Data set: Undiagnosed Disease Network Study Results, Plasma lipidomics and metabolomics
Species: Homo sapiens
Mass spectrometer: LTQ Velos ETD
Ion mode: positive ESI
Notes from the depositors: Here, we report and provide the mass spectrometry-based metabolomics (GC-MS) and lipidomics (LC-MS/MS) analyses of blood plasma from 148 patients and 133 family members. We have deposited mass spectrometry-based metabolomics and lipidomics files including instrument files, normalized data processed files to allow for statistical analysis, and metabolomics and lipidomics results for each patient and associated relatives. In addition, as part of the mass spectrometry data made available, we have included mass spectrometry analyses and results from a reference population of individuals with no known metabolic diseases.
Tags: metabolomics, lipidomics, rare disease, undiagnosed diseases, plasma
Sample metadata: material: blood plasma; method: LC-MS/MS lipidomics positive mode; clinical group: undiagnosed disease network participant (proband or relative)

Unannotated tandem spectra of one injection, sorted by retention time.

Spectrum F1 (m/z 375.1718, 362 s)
| m/z | rel. int. |
|---|---|
| 263.047 | 436 |
| 319.110 | 999 |
| 375.172 | 621 |

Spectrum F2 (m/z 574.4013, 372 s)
| m/z | rel. int. |
|---|---|
| 104.107 | 637 |
| 129.978 | 480 |
| 133.085 | 999 |
| 171.103 | 478 |
| 177.788 | 478 |
| 278.043 | 449 |
| 352.817 | 468 |
| 360.879 | 409 |
| 371.170 | 530 |
| 381.704 | 441 |
| 386.150 | 392 |
| 452.333 | 479 |
| 555.440 | 743 |
| 556.440 | 892 |

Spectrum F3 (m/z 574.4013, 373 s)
| m/z | rel. int. |
|---|---|
| 357.198 | 85 |
| 385.331 | 171 |
| 389.254 | 120 |
| 445.297 | 88 |
| 457.415 | 112 |
| 481.178 | 198 |
| 482.044 | 124 |
| 489.483 | 87 |
| 490.283 | 370 |
| 492.378 | 88 |
| 511.190 | 144 |
| 513.253 | 125 |
| 515.177 | 164 |
| 516.297 | 283 |
| 528.350 | 108 |
| 529.228 | 100 |
| 538.419 | 110 |
| 539.305 | 172 |
| 546.554 | 135 |
| 555.626 | 364 |
| 556.405 | 999 |
| 557.370 | 384 |

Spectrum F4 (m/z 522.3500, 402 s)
| m/z | rel. int. |
|---|---|
| 104.107 | 25 |
| 111.044 | 34 |
| 129.054 | 20 |
| 184.073 | 999 |
| 185.077 | 364 |
| 186.078 | 258 |
| 360.296 | 23 |
| 457.405 | 83 |
| 458.408 | 273 |
| 467.387 | 46 |
| 468.391 | 125 |
| 485.399 | 67 |
| 486.403 | 223 |
| 503.412 | 65 |
| 504.334 | 42 |
| 504.414 | 148 |

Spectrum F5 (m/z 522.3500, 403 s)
| m/z | rel. int. |
|---|---|
| 184.029 | 549 |
| 185.025 | 272 |
| 186.022 | 182 |
| 375.403 | 24 |
| 376.406 | 23 |
| 392.371 | 21 |
| 457.396 | 124 |
| 458.459 | 130 |
| 467.381 | 125 |
| 468.382 | 143 |
| 485.404 | 216 |
| 486.388 | 284 |
| 502.306 | 35 |
| 503.386 | 288 |
| 504.347 | 999 |

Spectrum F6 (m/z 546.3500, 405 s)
| m/z | rel. int. |
|---|---|
| 104.107 | 413 |
| 105.110 | 127 |
| 125.000 | 27 |
| 184.074 | 999 |
| 185.077 | 354 |
| 186.078 | 209 |
| 527.333 | 29 |
| 528.335 | 78 |
| 546.346 | 182 |

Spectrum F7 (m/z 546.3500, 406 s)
| m/z | rel. int. |
|---|---|
| 184.032 | 348 |
| 185.012 | 117 |
| 186.027 | 49 |
| 526.368 | 36 |
| 527.351 | 999 |
| 528.321 | 972 |
| 529.334 | 273 |

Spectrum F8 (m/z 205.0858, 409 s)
| m/z | rel. int. |
|---|---|
| 165.166 | 681 |
| 205.087 | 999 |

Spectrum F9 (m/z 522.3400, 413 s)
| m/z | rel. int. |
|---|---|
| 104.107 | 469 |
| 105.110 | 158 |
| 184.074 | 999 |
| 185.077 | 407 |
| 186.078 | 290 |
| 504.336 | 122 |
| 522.346 | 315 |

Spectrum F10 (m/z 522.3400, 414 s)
| m/z | rel. int. |
|---|---|
| 184.032 | 244 |
| 185.016 | 97 |
| 186.022 | 61 |
| 502.396 | 36 |
| 503.309 | 269 |
| 504.310 | 999 |

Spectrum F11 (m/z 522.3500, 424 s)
| m/z | rel. int. |
|---|---|
| 104.107 | 442 |
| 105.110 | 150 |
| 106.110 | 22 |
| 167.980 | 172 |
| 184.073 | 999 |
| 185.077 | 378 |
| 186.078 | 271 |
| 457.404 | 21 |
| 458.407 | 47 |
| 461.204 | 741 |
| 468.394 | 28 |
| 479.215 | 33 |
| 486.405 | 42 |
| 504.335 | 160 |
| 504.412 | 27 |
| 522.346 | 700 |

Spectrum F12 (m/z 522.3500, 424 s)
| m/z | rel. int. |
|---|---|
| 184.005 | 169 |
| 185.002 | 80 |
| 186.034 | 47 |
| 461.204 | 377 |
| 485.332 | 29 |
| 486.370 | 40 |
| 502.312 | 39 |
| 503.385 | 108 |
| 504.315 | 999 |

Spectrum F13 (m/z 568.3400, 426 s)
| m/z | rel. int. |
|---|---|
| 104.107 | 59 |
| 146.982 | 642 |
| 184.074 | 64 |
| 363.290 | 284 |
| 385.271 | 141 |
| 509.264 | 999 |
| 568.337 | 279 |

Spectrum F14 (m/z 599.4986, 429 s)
| m/z | rel. int. |
|---|---|
| 104.992 | 101 |
| 163.111 | 78 |
| 184.073 | 78 |
| 204.975 | 49 |
| 219.177 | 64 |
| 273.181 | 999 |
| 300.838 | 100 |
| 318.848 | 60 |
| 319.220 | 105 |
| 324.287 | 47 |
| 338.734 | 59 |
| 375.184 | 119 |
| 403.945 | 66 |
| 581.349 | 385 |

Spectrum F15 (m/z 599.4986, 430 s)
| m/z | rel. int. |
|---|---|
| 217.206 | 53 |
| 267.137 | 57 |
| 273.163 | 201 |
| 319.283 | 116 |
| 375.225 | 141 |
| 393.152 | 57 |
| 470.288 | 401 |
| 514.333 | 67 |
| 517.334 | 85 |
| 526.144 | 340 |
| 537.218 | 71 |
| 538.126 | 67 |
| 539.175 | 55 |
| 541.315 | 79 |
| 542.236 | 66 |
| 553.393 | 61 |
| 563.701 | 80 |
| 564.401 | 52 |
| 568.929 | 71 |
| 580.420 | 132 |
| 581.326 | 999 |
| 582.333 | 387 |

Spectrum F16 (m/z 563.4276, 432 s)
| m/z | rel. int. |
|---|---|
| 247.167 | 112 |
| 283.188 | 50 |
| 339.251 | 999 |
| 563.429 | 406 |

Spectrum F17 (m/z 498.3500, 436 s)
| m/z | rel. int. |
|---|---|
| 104.107 | 35 |
| 184.074 | 999 |
| 185.077 | 427 |
| 186.078 | 324 |
| 480.336 | 33 |
| 498.344 | 51 |

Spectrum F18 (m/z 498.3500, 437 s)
| m/z | rel. int. |
|---|---|
| 184.018 | 890 |
| 185.015 | 398 |
| 186.002 | 250 |
| 478.299 | 52 |
| 479.312 | 396 |
| 480.294 | 999 |

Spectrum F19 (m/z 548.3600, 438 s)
| m/z | rel. int. |
|---|---|
| 104.107 | 380 |
| 105.110 | 117 |
| 125.000 | 22 |
| 184.074 | 999 |
| 185.077 | 364 |
| 186.078 | 215 |
| 530.352 | 99 |
| 548.362 | 225 |

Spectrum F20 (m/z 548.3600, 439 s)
| m/z | rel. int. |
|---|---|
| 184.059 | 276 |
| 185.055 | 111 |
| 186.043 | 42 |
| 528.338 | 40 |
| 529.372 | 632 |
| 530.347 | 999 |
| 531.313 | 23 |

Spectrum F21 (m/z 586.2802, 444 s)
| m/z | rel. int. |
|---|---|
| 96.081 | 999 |
| 104.107 | 45 |
| 105.103 | 30 |
| 221.866 | 34 |
| 245.993 | 37 |
| 287.159 | 114 |
| 288.156 | 39 |
| 305.169 | 184 |
| 361.233 | 860 |
| 362.236 | 224 |
| 386.885 | 34 |
| 528.227 | 307 |
| 567.399 | 132 |
| 568.403 | 107 |

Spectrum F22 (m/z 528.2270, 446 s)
| m/z | rel. int. |
|---|---|
| 96.081 | 999 |
| 184.074 | 176 |
| 387.290 | 44 |
| 469.271 | 25 |
| 528.228 | 143 |

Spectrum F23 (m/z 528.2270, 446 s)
| m/z | rel. int. |
|---|---|
| 184.015 | 350 |
| 241.246 | 96 |
| 271.211 | 22 |
| 313.228 | 24 |
| 322.143 | 43 |
| 377.100 | 69 |
| 378.198 | 229 |
| 387.254 | 473 |
| 433.164 | 82 |
| 448.212 | 80 |
| 466.289 | 25 |
| 469.288 | 101 |
| 472.102 | 241 |
| 485.210 | 20 |
| 509.365 | 50 |
| 510.295 | 999 |
| 511.319 | 36 |

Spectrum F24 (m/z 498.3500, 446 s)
| m/z | rel. int. |
|---|---|
| 104.107 | 112 |
| 105.110 | 42 |
| 184.074 | 999 |
| 185.077 | 393 |
| 186.078 | 328 |
| 480.335 | 55 |
| 498.346 | 180 |

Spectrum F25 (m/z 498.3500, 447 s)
| m/z | rel. int. |
|---|---|
| 104.066 | 23 |
| 184.058 | 573 |
| 185.041 | 269 |
| 186.033 | 195 |
| 437.188 | 24 |
| 462.441 | 27 |
| 478.298 | 43 |
| 480.299 | 999 |
| 481.307 | 67 |

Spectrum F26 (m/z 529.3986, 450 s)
| m/z | rel. int. |
|---|---|
| 124.943 | 20 |
| 184.035 | 999 |
| 184.999 | 231 |
| 511.384 | 236 |
| 512.376 | 862 |

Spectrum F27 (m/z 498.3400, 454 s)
| m/z | rel. int. |
|---|---|
| 104.107 | 432 |
| 105.110 | 140 |
| 184.074 | 999 |
| 185.077 | 372 |
| 186.078 | 268 |
| 479.333 | 21 |
| 480.335 | 110 |
| 498.346 | 292 |

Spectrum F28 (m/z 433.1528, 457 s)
| m/z | rel. int. |
|---|---|
| 158.997 | 21 |
| 215.119 | 107 |
| 223.007 | 88 |
| 244.929 | 92 |
| 271.264 | 75 |
| 279.045 | 308 |
| 320.991 | 243 |
| 335.128 | 724 |
| 377.036 | 999 |
| 415.245 | 22 |

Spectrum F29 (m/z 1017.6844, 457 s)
| m/z | rel. int. |
|---|---|
| 104.107 | 149 |
| 125.000 | 31 |
| 184.074 | 999 |
| 478.330 | 42 |
| 496.341 | 243 |
| 522.356 | 54 |

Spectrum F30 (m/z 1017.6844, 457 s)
| m/z | rel. int. |
|---|---|
| 478.236 | 172 |
| 496.261 | 999 |
| 504.268 | 117 |
| 510.290 | 68 |
| 522.244 | 959 |
| 536.338 | 66 |
| 625.339 | 290 |
| 679.241 | 68 |
| 958.553 | 24 |

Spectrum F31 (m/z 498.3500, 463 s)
| m/z | rel. int. |
|---|---|
| 104.107 | 473 |
| 105.110 | 151 |
| 184.074 | 999 |
| 185.077 | 397 |
| 186.078 | 320 |
| 315.280 | 23 |
| 480.335 | 112 |
| 498.346 | 337 |

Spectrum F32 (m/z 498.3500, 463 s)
| m/z | rel. int. |
|---|---|
| 104.029 | 69 |
| 105.021 | 30 |
| 183.998 | 258 |
| 184.982 | 111 |
| 185.998 | 67 |
| 478.295 | 37 |
| 479.322 | 426 |
| 480.271 | 999 |

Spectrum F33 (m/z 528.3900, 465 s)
| m/z | rel. int. |
|---|---|
| 104.107 | 430 |
| 184.074 | 999 |
| 258.112 | 25 |
| 510.383 | 129 |
| 528.395 | 527 |

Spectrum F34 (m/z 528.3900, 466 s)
| m/z | rel. int. |
|---|---|
| 184.015 | 454 |
| 510.320 | 999 |
| 511.321 | 753 |

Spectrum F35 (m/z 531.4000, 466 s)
| m/z | rel. int. |
|---|---|
| 104.107 | 471 |
| 105.110 | 142 |
| 184.074 | 999 |
| 185.077 | 355 |
| 186.078 | 253 |
| 512.390 | 21 |
| 513.396 | 171 |
| 531.406 | 863 |

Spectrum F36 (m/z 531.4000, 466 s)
| m/z | rel. int. |
|---|---|
| 184.033 | 275 |
| 185.040 | 125 |
| 186.043 | 61 |
| 511.387 | 44 |
| 512.388 | 500 |
| 513.363 | 999 |

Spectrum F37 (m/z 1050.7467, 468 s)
| m/z | rel. int. |
|---|---|
| 104.107 | 555 |
| 125.000 | 33 |
| 184.073 | 999 |
| 258.110 | 32 |
| 504.345 | 87 |
| 511.389 | 90 |
| 522.356 | 486 |
| 529.399 | 518 |

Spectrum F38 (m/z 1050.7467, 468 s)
| m/z | rel. int. |
|---|---|
| 504.356 | 155 |
| 511.389 | 173 |
| 522.343 | 999 |
| 528.583 | 49 |
| 529.387 | 935 |
| 536.362 | 63 |
| 543.411 | 58 |
| 625.432 | 247 |
| 631.668 | 20 |
| 632.481 | 234 |

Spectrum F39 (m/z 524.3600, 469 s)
| m/z | rel. int. |
|---|---|
| 184.020 | 271 |
| 184.988 | 110 |
| 186.027 | 60 |
| 504.258 | 32 |
| 505.331 | 367 |
| 506.303 | 999 |

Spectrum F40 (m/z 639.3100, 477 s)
| m/z | rel. int. |
|---|---|
| 337.024 | 30 |
| 338.027 | 27 |
| 339.029 | 21 |
| 393.087 | 40 |
| 394.090 | 72 |
| 395.092 | 62 |
| 525.179 | 20 |
| 526.184 | 126 |
| 527.186 | 274 |
| 582.246 | 222 |
| 583.249 | 999 |
| 639.312 | 166 |

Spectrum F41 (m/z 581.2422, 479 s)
| m/z | rel. int. |
|---|---|
| 147.117 | 45 |
| 189.164 | 16 |
| 239.047 | 51 |
| 295.110 | 29 |
| 337.024 | 270 |
| 393.087 | 427 |
| 469.119 | 166 |
| 525.181 | 778 |
| 581.244 | 999 |

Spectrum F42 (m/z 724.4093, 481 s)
| m/z | rel. int. |
|---|---|
| 221.217 | 140 |
| 323.059 | 206 |
| 368.130 | 121 |
| 399.493 | 106 |
| 452.473 | 138 |
| 453.200 | 150 |
| 545.337 | 200 |
| 576.598 | 121 |
| 585.855 | 169 |
| 595.792 | 155 |
| 621.276 | 107 |
| 633.684 | 213 |
| 637.283 | 769 |
| 638.341 | 999 |
| 641.508 | 163 |
| 659.149 | 110 |
| 665.473 | 385 |
| 675.577 | 344 |
| 690.074 | 257 |
| 705.485 | 340 |
| 706.488 | 812 |
| 707.402 | 348 |

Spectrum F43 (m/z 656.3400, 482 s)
| m/z | rel. int. |
|---|---|
| 100.909 | 406 |
| 104.898 | 431 |
| 136.127 | 382 |
| 146.812 | 431 |
| 153.951 | 429 |
| 198.802 | 408 |
| 316.275 | 532 |
| 413.028 | 447 |
| 473.323 | 926 |
| 524.657 | 451 |
| 525.806 | 472 |
| 583.247 | 999 |

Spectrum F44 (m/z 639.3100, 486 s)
| m/z | rel. int. |
|---|---|
| 337.024 | 25 |
| 338.028 | 28 |
| 339.029 | 23 |
| 393.087 | 48 |
| 394.090 | 74 |
| 395.092 | 68 |
| 471.122 | 26 |
| 526.185 | 121 |
| 527.187 | 280 |
| 582.246 | 224 |
| 583.249 | 999 |
| 639.312 | 164 |

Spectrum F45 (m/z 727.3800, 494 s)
| m/z | rel. int. |
|---|---|
| 184.073 | 31 |
| 229.036 | 25 |
| 280.784 | 21 |
| 306.811 | 21 |
| 369.183 | 97 |
| 438.297 | 21 |
| 494.779 | 25 |
| 503.512 | 25 |
| 546.954 | 22 |
| 557.206 | 33 |
| 561.491 | 25 |
| 613.270 | 296 |
| 669.331 | 999 |
| 727.385 | 276 |

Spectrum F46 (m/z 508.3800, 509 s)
| m/z | rel. int. |
|---|---|
| 104.008 | 999 |
| 181.005 | 21 |
| 183.999 | 146 |
| 240.115 | 23 |
| 283.037 | 33 |
| 431.161 | 40 |
| 448.301 | 25 |
| 449.244 | 77 |
| 471.443 | 20 |
| 489.300 | 57 |
| 490.335 | 215 |

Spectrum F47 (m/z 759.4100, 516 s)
| m/z | rel. int. |
|---|---|
| 164.920 | 92 |
| 184.074 | 273 |
| 185.077 | 34 |
| 241.063 | 62 |
| 245.094 | 121 |
| 281.052 | 21 |
| 283.264 | 43 |
| 284.266 | 42 |
| 301.156 | 31 |
| 371.198 | 64 |
| 401.209 | 999 |
| 639.454 | 60 |
| 661.440 | 140 |
| 677.402 | 31 |
| 701.358 | 429 |

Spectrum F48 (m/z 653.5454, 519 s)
| m/z | rel. int. |
|---|---|
| 104.900 | 148 |
| 109.890 | 123 |
| 141.033 | 168 |
| 178.081 | 139 |
| 242.944 | 176 |
| 258.815 | 135 |
| 371.173 | 176 |
| 373.192 | 664 |
| 437.667 | 136 |
| 465.704 | 141 |
| 510.357 | 139 |
| 511.269 | 999 |
| 635.397 | 374 |
| 636.296 | 242 |
| 646.197 | 158 |

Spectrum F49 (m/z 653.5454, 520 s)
| m/z | rel. int. |
|---|---|
| 184.023 | 89 |
| 187.018 | 76 |
| 355.054 | 144 |
| 371.110 | 108 |
| 373.154 | 453 |
| 375.069 | 203 |
| 416.240 | 74 |
| 511.250 | 318 |
| 517.144 | 107 |
| 533.132 | 100 |
| 568.042 | 142 |
| 569.298 | 154 |
| 577.379 | 67 |
| 579.333 | 72 |
| 593.147 | 216 |
| 594.328 | 89 |
| 595.284 | 278 |
| 617.237 | 192 |
| 635.389 | 482 |
| 636.367 | 999 |
| 643.842 | 62 |
| 644.715 | 105 |

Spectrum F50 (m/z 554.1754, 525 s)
| m/z | rel. int. |
|---|---|
| 283.129 | 63 |
| 296.178 | 63 |
| 299.285 | 59 |
| 313.242 | 161 |
| 344.322 | 64 |
| 369.358 | 89 |
| 371.166 | 999 |
| 465.262 | 126 |
| 468.997 | 89 |
| 471.417 | 69 |
| 488.305 | 227 |
| 491.342 | 91 |
| 494.287 | 215 |
| 496.368 | 173 |
| 500.947 | 82 |
| 511.325 | 180 |
| 518.898 | 438 |
| 535.444 | 349 |
| 536.434 | 441 |
| 537.414 | 932 |
| 545.354 | 128 |
| 546.053 | 101 |

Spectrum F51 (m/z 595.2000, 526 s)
| m/z | rel. int. |
|---|---|
| 375.299 | 33 |
| 393.290 | 41 |
| 405.470 | 63 |
| 481.347 | 45 |
| 559.419 | 246 |
| 576.690 | 120 |
| 577.463 | 999 |

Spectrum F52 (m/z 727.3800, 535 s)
| m/z | rel. int. |
|---|---|
| 250.950 | 181 |
| 281.291 | 113 |
| 372.196 | 127 |
| 525.613 | 107 |
| 573.541 | 129 |
| 587.294 | 210 |
| 589.447 | 187 |
| 605.603 | 147 |
| 629.542 | 497 |
| 641.554 | 203 |
| 642.244 | 139 |
| 660.141 | 181 |
| 663.611 | 107 |
| 667.456 | 197 |
| 669.387 | 999 |
| 680.355 | 116 |
| 682.674 | 103 |
| 683.396 | 109 |
| 691.633 | 128 |
| 695.410 | 209 |
| 709.482 | 563 |
| 718.967 | 104 |

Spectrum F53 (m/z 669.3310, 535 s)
| m/z | rel. int. |
|---|---|
| 181.026 | 221 |
| 189.032 | 42 |
| 227.047 | 37 |
| 245.094 | 83 |
| 283.110 | 126 |
| 313.120 | 324 |
| 339.173 | 29 |
| 353.189 | 27 |
| 369.183 | 999 |
| 383.199 | 34 |
| 501.145 | 41 |
| 557.207 | 516 |
| 613.270 | 802 |
| 669.332 | 316 |

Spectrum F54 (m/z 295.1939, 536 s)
| m/z | rel. int. |
|---|---|
| 95.083 | 56 |
| 111.033 | 24 |
| 123.141 | 50 |
| 161.195 | 35 |
| 171.141 | 55 |
| 179.173 | 64 |
| 196.131 | 23 |
| 199.105 | 37 |
| 207.103 | 25 |
| 213.194 | 59 |
| 221.137 | 50 |
| 233.159 | 29 |
| 235.036 | 88 |
| 237.258 | 32 |
| 241.299 | 25 |
| 245.298 | 75 |
| 253.192 | 55 |
| 259.202 | 47 |
| 263.241 | 451 |
| 276.301 | 67 |
| 277.305 | 999 |
| 278.268 | 50 |

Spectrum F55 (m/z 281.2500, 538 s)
| m/z | rel. int. |
|---|---|
| 83.071 | 41 |
| 97.022 | 58 |
| 111.031 | 56 |
| 124.940 | 48 |
| 139.038 | 42 |
| 151.067 | 46 |
| 155.041 | 91 |
| 157.062 | 34 |
| 165.053 | 77 |
| 169.025 | 43 |
| 179.138 | 76 |
| 183.043 | 54 |
| 185.146 | 50 |
| 193.042 | 69 |
| 197.034 | 88 |
| 199.117 | 46 |
| 207.046 | 119 |
| 211.087 | 44 |
| 221.113 | 71 |
| 235.233 | 55 |
| 245.142 | 363 |
| 263.157 | 999 |

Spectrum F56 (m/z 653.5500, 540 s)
| m/z | rel. int. |
|---|---|
| 308.737 | 39 |
| 309.338 | 59 |
| 371.320 | 65 |
| 373.252 | 999 |
| 396.148 | 40 |
| 511.298 | 50 |
| 515.507 | 52 |
| 525.354 | 56 |
| 529.476 | 94 |
| 541.107 | 47 |
| 555.293 | 49 |
| 568.206 | 90 |
| 569.258 | 93 |
| 593.507 | 65 |
| 594.318 | 45 |
| 595.372 | 210 |
| 597.375 | 51 |
| 609.229 | 57 |
| 617.361 | 37 |
| 621.621 | 55 |
| 635.533 | 289 |
| 636.430 | 409 |

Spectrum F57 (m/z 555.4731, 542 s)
| m/z | rel. int. |
|---|---|
| 241.735 | 229 |
| 385.177 | 299 |
| 510.337 | 303 |
| 534.631 | 229 |
| 538.376 | 999 |

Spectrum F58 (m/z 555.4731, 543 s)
| m/z | rel. int. |
|---|---|
| 309.166 | 59 |
| 323.283 | 52 |
| 327.204 | 52 |
| 340.279 | 75 |
| 349.215 | 65 |
| 382.428 | 64 |
| 435.226 | 110 |
| 457.265 | 63 |
| 466.424 | 69 |
| 470.176 | 146 |
| 479.366 | 58 |
| 481.159 | 53 |
| 495.238 | 128 |
| 497.183 | 256 |
| 510.174 | 176 |
| 519.401 | 270 |
| 525.523 | 89 |
| 536.322 | 68 |
| 537.375 | 999 |
| 538.334 | 663 |
| 546.658 | 206 |
| 547.290 | 217 |

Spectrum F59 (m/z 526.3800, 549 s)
| m/z | rel. int. |
|---|---|
| 104.107 | 421 |
| 105.110 | 125 |
| 125.000 | 22 |
| 184.074 | 999 |
| 185.077 | 367 |
| 186.078 | 273 |
| 343.312 | 26 |
| 508.368 | 104 |
| 526.377 | 178 |

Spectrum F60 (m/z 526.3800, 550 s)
| m/z | rel. int. |
|---|---|
| 184.076 | 239 |
| 185.068 | 121 |
| 186.073 | 60 |
| 506.355 | 40 |
| 507.390 | 343 |
| 508.368 | 999 |

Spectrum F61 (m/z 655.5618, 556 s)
| m/z | rel. int. |
|---|---|
| 171.143 | 37 |
| 306.778 | 35 |
| 317.041 | 31 |
| 375.179 | 163 |
| 377.034 | 33 |
| 382.138 | 28 |
| 399.235 | 28 |
| 444.319 | 86 |
| 483.329 | 27 |
| 517.411 | 39 |
| 524.407 | 999 |
| 526.425 | 32 |
| 567.212 | 27 |
| 578.681 | 56 |
| 579.599 | 40 |
| 597.402 | 84 |
| 598.225 | 52 |
| 599.141 | 55 |
| 614.244 | 65 |
| 626.026 | 104 |
| 637.308 | 202 |
| 638.328 | 134 |

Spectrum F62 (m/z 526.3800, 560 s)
| m/z | rel. int. |
|---|---|
| 104.107 | 403 |
| 105.110 | 118 |
| 184.073 | 999 |
| 185.077 | 376 |
| 186.078 | 254 |
| 343.310 | 27 |
| 465.235 | 83 |
| 508.367 | 115 |
| 526.377 | 310 |

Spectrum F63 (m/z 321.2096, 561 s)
| m/z | rel. int. |
|---|---|
| 71.079 | 72 |
| 89.046 | 82 |
| 109.094 | 76 |
| 111.052 | 74 |
| 121.047 | 60 |
| 123.022 | 64 |
| 133.112 | 51 |
| 135.157 | 59 |
| 137.071 | 65 |
| 168.983 | 65 |
| 183.103 | 54 |
| 195.084 | 116 |
| 197.215 | 121 |
| 209.202 | 69 |
| 233.255 | 105 |
| 237.120 | 51 |
| 261.162 | 76 |
| 275.200 | 61 |
| 279.078 | 84 |
| 292.351 | 100 |
| 303.142 | 999 |
| 304.096 | 116 |
